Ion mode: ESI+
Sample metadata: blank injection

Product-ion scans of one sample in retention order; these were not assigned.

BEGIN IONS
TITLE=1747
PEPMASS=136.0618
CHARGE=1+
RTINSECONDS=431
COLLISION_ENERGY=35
91.0547 3
95.0608 52
136.0618 100
END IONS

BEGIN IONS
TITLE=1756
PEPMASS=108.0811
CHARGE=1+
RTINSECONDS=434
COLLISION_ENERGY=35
50.3102 3
78.5934 3
82.5822 2
108.0812 100
END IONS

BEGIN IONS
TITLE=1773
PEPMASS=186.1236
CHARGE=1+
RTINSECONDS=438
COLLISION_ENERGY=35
54.9199 1
81.0704 2
93.9948 1
121.9663 3
123.0810 2
144.9823 1
168.1007 1
170.1178 2
186.1241 100
END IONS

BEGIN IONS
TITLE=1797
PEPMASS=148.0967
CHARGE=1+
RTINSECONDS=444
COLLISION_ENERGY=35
84.0812 10
88.0764 15
104.0711 26
107.0610 11
130.0866 17
148.0972 100
END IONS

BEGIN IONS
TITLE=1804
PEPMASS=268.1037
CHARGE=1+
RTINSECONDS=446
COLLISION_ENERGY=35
136.0618 100
268.1035 2
END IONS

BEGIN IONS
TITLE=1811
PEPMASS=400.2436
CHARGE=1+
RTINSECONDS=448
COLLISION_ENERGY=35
61.0201 9
93.9359 9
114.0683 11
193.1334 100
313.1785 18
327.6890 11
END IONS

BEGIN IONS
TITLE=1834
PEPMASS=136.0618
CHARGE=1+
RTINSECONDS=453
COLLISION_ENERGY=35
91.0549 3
95.0609 49
101.0551 1
119.0350 2
136.0619 100
END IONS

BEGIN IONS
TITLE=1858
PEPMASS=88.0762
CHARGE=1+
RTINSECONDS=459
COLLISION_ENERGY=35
70.0658 18
88.0763 100
END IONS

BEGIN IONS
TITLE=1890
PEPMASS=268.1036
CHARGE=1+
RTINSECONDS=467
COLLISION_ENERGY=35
136.0619 100
268.1035 2
END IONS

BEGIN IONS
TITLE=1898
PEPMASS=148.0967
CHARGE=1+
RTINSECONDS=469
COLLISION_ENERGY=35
84.0454 10
88.0763 10
100.1260 8
104.0713 28
130.0867 22
148.0974 100
END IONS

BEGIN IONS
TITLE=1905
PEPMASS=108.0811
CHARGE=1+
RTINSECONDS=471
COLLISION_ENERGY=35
57.9854 3
89.1128 3
108.0812 100
END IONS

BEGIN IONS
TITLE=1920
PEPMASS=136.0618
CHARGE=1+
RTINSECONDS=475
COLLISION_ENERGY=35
91.0547 4
95.0609 54
108.0811 1
136.0619 100
END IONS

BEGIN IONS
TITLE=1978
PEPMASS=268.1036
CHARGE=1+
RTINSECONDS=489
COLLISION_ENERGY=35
136.0619 100
268.1045 3
END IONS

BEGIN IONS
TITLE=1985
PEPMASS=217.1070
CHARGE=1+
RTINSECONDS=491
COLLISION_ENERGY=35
83.0497 15
89.0602 17
101.0604 23
111.0446 57
129.0550 38
152.9643 9
155.0703 100
173.0810 82
199.0981 9
217.1065 56
END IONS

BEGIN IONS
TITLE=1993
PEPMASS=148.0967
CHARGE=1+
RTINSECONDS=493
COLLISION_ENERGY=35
59.0612 10
84.0807 9
86.0605 13
88.0762 19
104.0714 33
107.0608 15
123.9647 12
130.0866 20
130.9415 9
148.0972 100
END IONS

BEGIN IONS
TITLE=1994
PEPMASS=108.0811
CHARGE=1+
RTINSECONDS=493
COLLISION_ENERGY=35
93.0341 3
98.1292 2
108.0812 100
END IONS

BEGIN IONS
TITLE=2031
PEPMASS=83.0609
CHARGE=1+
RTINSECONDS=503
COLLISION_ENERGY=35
81.0875 4
83.0610 100
END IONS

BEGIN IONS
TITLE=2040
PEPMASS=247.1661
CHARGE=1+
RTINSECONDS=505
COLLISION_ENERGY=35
124.0872 100
148.0874 6
165.1142 3
189.1132 2
206.1404 2
239.0874 2
END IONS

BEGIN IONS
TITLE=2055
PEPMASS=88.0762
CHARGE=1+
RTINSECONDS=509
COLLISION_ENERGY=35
70.0658 17
88.0763 100
END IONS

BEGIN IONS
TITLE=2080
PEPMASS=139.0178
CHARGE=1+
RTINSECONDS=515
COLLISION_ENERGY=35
56.9656 100
95.0247 39
97.0651 21
121.0400 41
END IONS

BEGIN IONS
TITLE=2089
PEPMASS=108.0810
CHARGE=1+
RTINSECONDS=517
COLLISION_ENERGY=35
53.2949 2
61.6862 2
67.7098 2
79.6573 3
89.6274 3
108.0811 100
END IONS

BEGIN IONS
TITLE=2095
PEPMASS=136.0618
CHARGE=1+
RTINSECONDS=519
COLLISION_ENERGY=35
91.0549 3
95.0609 44
136.0619 100
END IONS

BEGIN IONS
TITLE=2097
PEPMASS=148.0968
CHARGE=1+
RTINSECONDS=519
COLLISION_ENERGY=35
54.9847 9
88.0766 24
104.0713 28
107.0608 15
130.0870 26
148.0974 100
END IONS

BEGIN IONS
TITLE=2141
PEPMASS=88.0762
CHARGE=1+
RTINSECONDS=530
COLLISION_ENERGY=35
70.0658 17
88.0763 100
END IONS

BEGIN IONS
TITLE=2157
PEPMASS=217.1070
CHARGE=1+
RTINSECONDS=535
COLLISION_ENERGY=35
83.0500 8
89.0604 18
101.0604 15
101.9763 6
111.0445 45
129.0547 24
155.0704 90
173.0810 100
199.0973 6
217.1064 54
END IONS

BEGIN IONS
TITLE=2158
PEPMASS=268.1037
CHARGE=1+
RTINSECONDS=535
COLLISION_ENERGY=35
136.0619 100
268.1052 3
END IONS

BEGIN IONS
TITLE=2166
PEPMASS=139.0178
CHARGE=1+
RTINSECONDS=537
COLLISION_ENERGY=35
56.9656 100
86.9804 16
95.0251 67
97.0653 16
98.0976 17
121.0402 28
END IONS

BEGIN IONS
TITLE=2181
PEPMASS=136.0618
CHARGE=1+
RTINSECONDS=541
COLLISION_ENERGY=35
62.8836 1
91.0547 4
95.0609 42
136.0619 100
END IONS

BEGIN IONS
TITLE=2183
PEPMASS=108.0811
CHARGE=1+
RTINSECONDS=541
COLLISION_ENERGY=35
108.0448 4
108.0578 9
108.0812 100
END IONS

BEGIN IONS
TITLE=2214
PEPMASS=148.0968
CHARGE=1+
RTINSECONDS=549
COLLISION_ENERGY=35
75.0569 11
84.0814 16
104.0714 29
107.0611 19
117.9946 13
123.9648 15
130.0868 18
148.0972 100
END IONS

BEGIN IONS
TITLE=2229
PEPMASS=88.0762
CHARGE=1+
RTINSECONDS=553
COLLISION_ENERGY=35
70.0658 18
88.0763 100
END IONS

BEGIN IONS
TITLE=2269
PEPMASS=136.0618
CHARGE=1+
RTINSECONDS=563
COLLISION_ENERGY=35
70.9157 1
91.0548 4
95.0609 43
127.9027 1
136.0619 100
END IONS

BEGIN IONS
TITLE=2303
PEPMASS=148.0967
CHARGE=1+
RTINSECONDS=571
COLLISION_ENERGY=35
59.9452 10
104.0715 34
116.1157 12
126.0557 15
130.0865 19
148.0971 100
END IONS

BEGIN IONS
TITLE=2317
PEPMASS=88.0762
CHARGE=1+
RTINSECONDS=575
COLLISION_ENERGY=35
70.0658 18
88.0763 100
END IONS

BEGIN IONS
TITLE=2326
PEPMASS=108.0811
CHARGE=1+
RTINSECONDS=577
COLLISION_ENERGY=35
58.9336 2
93.0577 3
108.0812 100
END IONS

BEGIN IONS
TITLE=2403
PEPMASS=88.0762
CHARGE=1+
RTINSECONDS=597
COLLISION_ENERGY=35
70.0658 17
88.0762 100
END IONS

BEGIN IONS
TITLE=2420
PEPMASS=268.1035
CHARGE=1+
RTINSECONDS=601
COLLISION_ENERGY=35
136.0619 100
268.1026 2
END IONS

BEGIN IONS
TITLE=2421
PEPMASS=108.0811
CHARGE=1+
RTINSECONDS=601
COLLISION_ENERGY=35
60.8972 3
108.0812 100
END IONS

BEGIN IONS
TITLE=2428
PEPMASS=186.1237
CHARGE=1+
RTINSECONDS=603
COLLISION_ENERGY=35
59.0769 1
81.0704 3
121.9667 3
123.1174 2
144.9272 1
151.0755 2
154.1198 1
186.1244 100
END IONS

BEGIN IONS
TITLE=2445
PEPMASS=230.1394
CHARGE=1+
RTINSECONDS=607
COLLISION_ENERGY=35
184.0959 9
195.1383 14
226.8361 10
230.1402 100
END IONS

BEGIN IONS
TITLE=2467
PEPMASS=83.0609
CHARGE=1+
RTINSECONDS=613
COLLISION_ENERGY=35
75.4403 3
83.0610 100
END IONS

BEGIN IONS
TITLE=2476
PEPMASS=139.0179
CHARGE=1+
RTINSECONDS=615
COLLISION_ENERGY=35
51.9782 16
56.9656 100
86.1230 22
95.0246 38
97.0655 27
121.0403 48
END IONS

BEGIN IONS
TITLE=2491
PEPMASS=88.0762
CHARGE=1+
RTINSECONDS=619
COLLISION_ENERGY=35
70.0658 16
88.0762 100
END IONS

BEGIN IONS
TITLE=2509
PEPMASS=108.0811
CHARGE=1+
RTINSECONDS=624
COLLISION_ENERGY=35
54.1129 2
80.0501 3
92.6385 2
101.3448 2
108.0811 100
END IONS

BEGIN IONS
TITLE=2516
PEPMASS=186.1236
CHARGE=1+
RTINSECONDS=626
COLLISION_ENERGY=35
51.9960 1
81.0704 2
121.9662 3
123.0806 2
123.1173 3
140.1183 3
142.9210 1
170.1173 3
186.1245 100
END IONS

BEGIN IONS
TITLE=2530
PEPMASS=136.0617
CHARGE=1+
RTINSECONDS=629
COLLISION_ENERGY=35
91.0547 4
95.0608 38
98.1249 1
121.0881 1
136.0618 100
END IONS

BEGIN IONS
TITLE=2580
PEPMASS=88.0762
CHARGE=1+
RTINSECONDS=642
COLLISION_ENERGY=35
70.0658 17
88.0762 100
END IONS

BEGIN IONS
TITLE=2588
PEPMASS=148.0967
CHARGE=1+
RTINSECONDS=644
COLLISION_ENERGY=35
104.0711 35
107.0613 21
130.0867 18
148.0973 100
END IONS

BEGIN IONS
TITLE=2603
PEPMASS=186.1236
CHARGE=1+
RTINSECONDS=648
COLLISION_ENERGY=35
62.0452 1
67.0550 1
81.0707 3
121.9668 4
123.0808 2
123.1171 2
157.8230 1
165.9364 1
186.1243 100
END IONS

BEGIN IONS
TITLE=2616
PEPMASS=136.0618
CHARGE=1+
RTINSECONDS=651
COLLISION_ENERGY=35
66.0919 1
91.0547 4
95.0609 42
136.0619 100
END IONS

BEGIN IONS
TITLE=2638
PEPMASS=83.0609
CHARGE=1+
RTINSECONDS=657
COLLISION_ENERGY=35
63.1909 3
83.0609 100
END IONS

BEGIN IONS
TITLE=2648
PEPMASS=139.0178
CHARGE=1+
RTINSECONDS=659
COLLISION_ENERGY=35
56.9655 100
60.9223 14
87.8999 15
95.0246 46
121.0404 31
END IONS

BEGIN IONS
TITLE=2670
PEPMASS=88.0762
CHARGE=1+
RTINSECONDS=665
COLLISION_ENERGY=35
58.0658 1
70.0658 18
88.0762 100
END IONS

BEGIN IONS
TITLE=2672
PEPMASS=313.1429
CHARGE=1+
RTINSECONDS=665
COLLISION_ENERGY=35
59.0606 4
79.9119 5
91.0547 100
99.8754 5
149.0232 36
160.9336 7
193.1339 14
242.7411 5
265.2212 5
281.1390 6
END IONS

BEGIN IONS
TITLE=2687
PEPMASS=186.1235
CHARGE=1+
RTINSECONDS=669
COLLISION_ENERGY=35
67.0552 1
81.0704 2
86.9911 1
121.9670 2
123.0811 2
123.1173 1
130.0010 1
140.1183 2
186.1243 100
END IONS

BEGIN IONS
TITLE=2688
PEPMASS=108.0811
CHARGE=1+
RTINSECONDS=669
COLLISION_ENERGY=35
56.9610 2
70.0579 3
108.0812 100
END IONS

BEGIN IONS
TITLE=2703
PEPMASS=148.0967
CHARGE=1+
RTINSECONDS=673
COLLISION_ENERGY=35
60.0816 12
67.0576 10
88.0763 14
104.0711 39
112.0756 12
130.0867 29
148.0974 100
END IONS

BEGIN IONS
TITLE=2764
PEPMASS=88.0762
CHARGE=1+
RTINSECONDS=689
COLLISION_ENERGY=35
70.0658 17
88.0762 100
END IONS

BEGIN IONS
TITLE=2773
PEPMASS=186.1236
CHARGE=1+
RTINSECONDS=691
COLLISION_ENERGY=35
75.9926 1
81.0703 2
121.9663 2
122.0969 1
123.0808 2
123.1172 2
140.1186 2
144.9272 1
186.1245 100
END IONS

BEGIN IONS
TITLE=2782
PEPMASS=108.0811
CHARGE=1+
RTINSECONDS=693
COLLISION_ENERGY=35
57.2426 3
62.7425 2
75.6902 2
92.0326 3
108.0812 100
END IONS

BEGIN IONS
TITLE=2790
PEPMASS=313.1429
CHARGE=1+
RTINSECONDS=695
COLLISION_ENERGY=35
58.9318 4
91.0547 100
123.0465 4
149.0236 27
193.1344 13
197.0701 4
201.0474 4
216.8958 4
268.8711 5
297.8890 4
END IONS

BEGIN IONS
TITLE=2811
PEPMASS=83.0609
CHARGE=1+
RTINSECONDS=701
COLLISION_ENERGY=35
71.7754 3
83.0610 100
END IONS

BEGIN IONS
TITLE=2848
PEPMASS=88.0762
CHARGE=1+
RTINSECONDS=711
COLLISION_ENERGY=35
70.0658 18
88.0762 100
END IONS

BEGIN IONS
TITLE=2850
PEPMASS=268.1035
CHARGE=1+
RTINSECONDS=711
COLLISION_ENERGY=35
136.0618 100
268.1060 3
END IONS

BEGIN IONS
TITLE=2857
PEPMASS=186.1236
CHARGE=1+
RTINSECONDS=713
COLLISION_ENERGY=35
81.0704 3
121.9667 3
123.0807 2
123.1174 2
169.1220 1
186.1244 100
END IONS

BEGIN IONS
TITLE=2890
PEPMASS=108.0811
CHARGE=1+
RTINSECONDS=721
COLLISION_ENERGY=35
51.4792 2
55.7409 2
55.9947 2
74.8195 2
108.0812 100
END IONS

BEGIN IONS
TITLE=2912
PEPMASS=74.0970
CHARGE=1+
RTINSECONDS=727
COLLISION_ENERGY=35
57.0707 1
74.0971 100
END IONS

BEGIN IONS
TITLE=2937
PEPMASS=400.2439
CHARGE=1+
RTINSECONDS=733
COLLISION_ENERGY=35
83.0955 7
101.9260 8
129.0492 7
145.0854 9
193.1338 100
211.1955 8
257.0555 8
268.8896 8
313.1772 14
END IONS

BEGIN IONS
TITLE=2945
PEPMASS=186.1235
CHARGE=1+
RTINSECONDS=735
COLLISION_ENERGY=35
67.0550 2
81.0703 2
121.9666 2
123.0812 2
123.1172 1
140.1187 2
151.0755 2
166.8702 1
181.2179 1
186.1243 100
END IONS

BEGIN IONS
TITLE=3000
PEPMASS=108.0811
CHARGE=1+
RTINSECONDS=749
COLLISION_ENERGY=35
58.8924 2
66.9785 2
108.0812 100
END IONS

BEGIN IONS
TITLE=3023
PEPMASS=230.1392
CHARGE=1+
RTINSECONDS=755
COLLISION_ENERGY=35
55.0013 7
58.9437 7
130.1226 16
148.0869 11
155.0706 19
195.1385 13
230.1400 100
END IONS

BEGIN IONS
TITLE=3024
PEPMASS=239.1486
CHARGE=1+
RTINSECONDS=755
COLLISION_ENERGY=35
62.0041 15
89.0600 100
90.8964 16
133.0860 23
152.8983 17
182.1990 18
193.1347 32
204.8996 18
END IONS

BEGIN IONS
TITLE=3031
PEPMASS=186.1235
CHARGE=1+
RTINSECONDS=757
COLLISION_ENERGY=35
67.0550 1
81.0708 2
101.9991 1
104.9020 2
121.9670 2
123.0811 1
123.1169 2
140.1189 2
151.0759 4
186.1246 100
END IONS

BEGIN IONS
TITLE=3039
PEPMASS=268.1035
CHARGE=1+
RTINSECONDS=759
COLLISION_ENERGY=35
136.0618 100
END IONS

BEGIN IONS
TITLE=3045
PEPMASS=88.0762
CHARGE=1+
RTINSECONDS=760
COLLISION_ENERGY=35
70.0658 18
88.0762 100
END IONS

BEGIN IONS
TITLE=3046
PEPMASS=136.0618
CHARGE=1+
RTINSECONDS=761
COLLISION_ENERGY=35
90.1269 1
90.9618 1
91.0548 3
95.0609 37
136.0619 100
END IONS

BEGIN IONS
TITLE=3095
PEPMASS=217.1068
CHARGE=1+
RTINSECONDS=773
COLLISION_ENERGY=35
83.0497 13
89.0604 13
101.0602 18
111.0444 51
127.0760 9
129.0547 29
155.0703 100
173.0808 87
199.0975 7
217.1064 54
END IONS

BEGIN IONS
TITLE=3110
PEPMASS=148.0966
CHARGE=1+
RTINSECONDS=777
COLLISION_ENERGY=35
88.0764 17
104.0711 17
130.0870 16
148.0972 100
END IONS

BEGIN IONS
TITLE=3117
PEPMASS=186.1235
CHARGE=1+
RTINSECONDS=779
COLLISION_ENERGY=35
67.0551 2
81.0705 3
121.9664 2
123.0817 2
123.1174 1
151.0756 1
186.1244 100
END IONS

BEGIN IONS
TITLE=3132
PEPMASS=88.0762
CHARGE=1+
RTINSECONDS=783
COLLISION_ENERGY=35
70.0658 17
88.0762 100
END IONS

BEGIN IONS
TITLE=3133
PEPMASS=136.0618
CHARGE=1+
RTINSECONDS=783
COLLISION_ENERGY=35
91.0547 3
95.0608 39
136.0618 100
END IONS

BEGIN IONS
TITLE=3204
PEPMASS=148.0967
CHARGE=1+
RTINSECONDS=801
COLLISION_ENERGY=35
88.0763 16
104.0711 22
107.0613 12
130.0868 28
148.0972 100
END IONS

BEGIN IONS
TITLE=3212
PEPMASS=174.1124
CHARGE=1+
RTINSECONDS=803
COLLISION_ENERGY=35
57.9180 45
86.0608 67
86.0971 100
87.0944 53
87.1006 71
174.1132 83
END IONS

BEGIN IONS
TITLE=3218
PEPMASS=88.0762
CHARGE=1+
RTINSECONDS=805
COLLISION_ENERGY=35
70.0658 18
88.0762 100
END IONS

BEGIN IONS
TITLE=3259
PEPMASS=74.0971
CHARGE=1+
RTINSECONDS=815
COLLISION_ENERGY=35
57.0708 1
74.0971 100
END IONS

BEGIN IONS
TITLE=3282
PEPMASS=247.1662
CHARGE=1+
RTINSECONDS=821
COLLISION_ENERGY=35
51.0807 2
82.9781 3
92.8593 4
124.0872 100
165.1145 4
197.8643 3
206.0810 3
END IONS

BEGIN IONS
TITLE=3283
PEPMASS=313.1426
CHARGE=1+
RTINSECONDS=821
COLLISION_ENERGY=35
91.0548 100
98.0723 4
138.1300 3
144.1885 3
149.0232 32
173.1572 3
193.1345 12
217.8604 3
243.1508 4
303.9001 4
END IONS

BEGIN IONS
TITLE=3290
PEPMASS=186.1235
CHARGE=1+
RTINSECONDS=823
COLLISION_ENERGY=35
81.0709 1
121.9671 3
123.0812 2
123.1176 3
128.9536 1
140.1186 2
151.0758 2
179.8839 1
186.1244 100
END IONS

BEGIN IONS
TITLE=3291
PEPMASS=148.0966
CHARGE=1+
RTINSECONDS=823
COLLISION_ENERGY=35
64.0730 9
104.0708 27
107.0606 15
124.8355 11
130.0865 15
148.0973 100
END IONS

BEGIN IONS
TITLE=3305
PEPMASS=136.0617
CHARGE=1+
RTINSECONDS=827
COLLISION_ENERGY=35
91.0546 3
93.0578 1
95.0609 36
107.1330 1
136.0619 100
END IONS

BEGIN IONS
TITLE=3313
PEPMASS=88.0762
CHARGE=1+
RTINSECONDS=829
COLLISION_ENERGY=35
70.0658 17
88.0762 100
END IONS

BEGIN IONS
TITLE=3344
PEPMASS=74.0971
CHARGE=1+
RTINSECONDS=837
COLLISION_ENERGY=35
57.0706 1
74.0971 100
END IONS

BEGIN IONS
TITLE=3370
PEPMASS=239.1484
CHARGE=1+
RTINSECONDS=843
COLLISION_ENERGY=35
74.8943 20
89.0604 100
121.1627 22
123.0810 26
149.8823 20
193.1343 49
END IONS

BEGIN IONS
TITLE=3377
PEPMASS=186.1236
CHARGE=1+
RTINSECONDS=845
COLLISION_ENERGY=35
71.0509 1
73.0713 1
81.0706 1
128.9549 2
140.1185 2
186.1246 100
END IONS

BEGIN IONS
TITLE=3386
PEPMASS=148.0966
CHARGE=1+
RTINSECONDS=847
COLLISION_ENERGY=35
50.9410 12
69.9072 14
86.0613 17
88.0763 24
92.9432 16
104.0713 32
107.0612 28
108.9203 16
130.0867 37
148.0971 100
END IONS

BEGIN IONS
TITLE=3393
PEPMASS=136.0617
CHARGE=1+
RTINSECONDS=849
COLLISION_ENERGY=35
91.0547 6
95.0608 37
120.0856 1
136.0618 100
END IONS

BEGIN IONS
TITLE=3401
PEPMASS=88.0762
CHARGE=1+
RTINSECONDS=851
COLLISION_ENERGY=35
70.0658 18
88.0762 100
END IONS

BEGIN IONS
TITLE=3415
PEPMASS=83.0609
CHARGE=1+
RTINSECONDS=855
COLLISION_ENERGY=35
68.1772 2
83.0610 100
END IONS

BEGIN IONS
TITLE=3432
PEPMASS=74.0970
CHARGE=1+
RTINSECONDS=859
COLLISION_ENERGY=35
57.0706 1
74.0971 100
END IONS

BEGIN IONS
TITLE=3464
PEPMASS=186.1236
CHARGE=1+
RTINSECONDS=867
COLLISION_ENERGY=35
64.0065 1
81.0706 3
82.0653 2
121.9664 3
123.0805 2
123.1170 2
128.9542 2
151.0754 2
170.1168 2
186.1244 100
END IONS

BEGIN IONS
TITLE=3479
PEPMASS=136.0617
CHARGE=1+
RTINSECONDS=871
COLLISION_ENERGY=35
91.0546 5
95.0609 41
136.0619 100
END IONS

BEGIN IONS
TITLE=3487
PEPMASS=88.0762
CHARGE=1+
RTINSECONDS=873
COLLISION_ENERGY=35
70.0658 18
88.0762 100
END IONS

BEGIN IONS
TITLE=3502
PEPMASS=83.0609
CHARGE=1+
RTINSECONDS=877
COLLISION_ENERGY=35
59.0499 2
68.9340 2
70.9853 2
83.0609 100
END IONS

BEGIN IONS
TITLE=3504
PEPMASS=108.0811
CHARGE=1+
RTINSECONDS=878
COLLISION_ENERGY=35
83.8778 2
93.0578 3
108.0811 100
END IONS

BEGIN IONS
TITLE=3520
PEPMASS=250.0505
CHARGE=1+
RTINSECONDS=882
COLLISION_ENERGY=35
59.0499 100
93.0075 46
160.9673 79
199.9350 97
250.0507 78
END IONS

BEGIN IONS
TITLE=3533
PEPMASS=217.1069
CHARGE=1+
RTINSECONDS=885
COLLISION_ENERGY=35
83.0499 11
85.0654 4
89.0604 14
101.0601 18
111.0443 58
129.0547 32
155.0703 100
173.0808 91
199.0973 6
217.1065 54
END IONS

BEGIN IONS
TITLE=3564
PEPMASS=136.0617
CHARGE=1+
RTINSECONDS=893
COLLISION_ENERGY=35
53.9985 1
74.9165 1
91.0549 5
95.0609 35
136.0619 100
END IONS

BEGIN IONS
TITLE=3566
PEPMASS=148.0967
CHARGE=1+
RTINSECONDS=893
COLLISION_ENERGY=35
104.0713 33
130.0868 21
148.0975 100
END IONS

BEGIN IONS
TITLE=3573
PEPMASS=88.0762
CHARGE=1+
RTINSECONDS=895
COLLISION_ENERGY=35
70.0658 18
72.0813 1
88.0762 100
END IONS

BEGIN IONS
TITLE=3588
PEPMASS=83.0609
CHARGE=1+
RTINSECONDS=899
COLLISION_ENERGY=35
50.7604 2
54.4056 2
56.9644 2
68.7703 2
69.3173 2
83.0610 100
END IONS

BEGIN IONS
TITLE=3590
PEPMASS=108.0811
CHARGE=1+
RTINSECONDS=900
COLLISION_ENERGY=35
60.0720 2
62.9609 2
108.0812 100
END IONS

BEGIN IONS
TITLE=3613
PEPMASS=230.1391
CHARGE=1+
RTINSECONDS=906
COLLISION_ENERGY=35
71.9371 10
75.9301 9
130.1232 17
149.1313 13
155.0701 28
195.1398 25
230.1400 100
END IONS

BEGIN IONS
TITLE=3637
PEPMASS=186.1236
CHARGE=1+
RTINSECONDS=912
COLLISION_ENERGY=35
81.0707 2
95.1243 1
110.9543 1
123.1171 2
128.9539 5
144.9270 2
151.0755 2
186.1244 100
END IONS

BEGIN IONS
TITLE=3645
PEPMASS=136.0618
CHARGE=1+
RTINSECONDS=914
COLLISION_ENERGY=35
55.0191 1
91.0545 6
95.0609 38
136.0619 100
END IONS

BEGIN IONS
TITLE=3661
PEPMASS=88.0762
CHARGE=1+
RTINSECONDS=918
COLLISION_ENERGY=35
70.0658 18
88.0762 100
END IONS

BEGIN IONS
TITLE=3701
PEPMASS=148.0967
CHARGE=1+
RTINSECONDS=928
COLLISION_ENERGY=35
64.8989 10
100.1090 10
104.0711 21
111.0706 10
130.0869 21
148.0972 100
END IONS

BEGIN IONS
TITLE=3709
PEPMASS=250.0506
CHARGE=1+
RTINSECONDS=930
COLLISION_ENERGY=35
59.0499 59
128.9539 49
199.9346 100
245.1022 44
END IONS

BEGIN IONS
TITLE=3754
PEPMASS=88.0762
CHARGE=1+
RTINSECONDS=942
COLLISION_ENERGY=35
70.0658 18
88.0762 100
END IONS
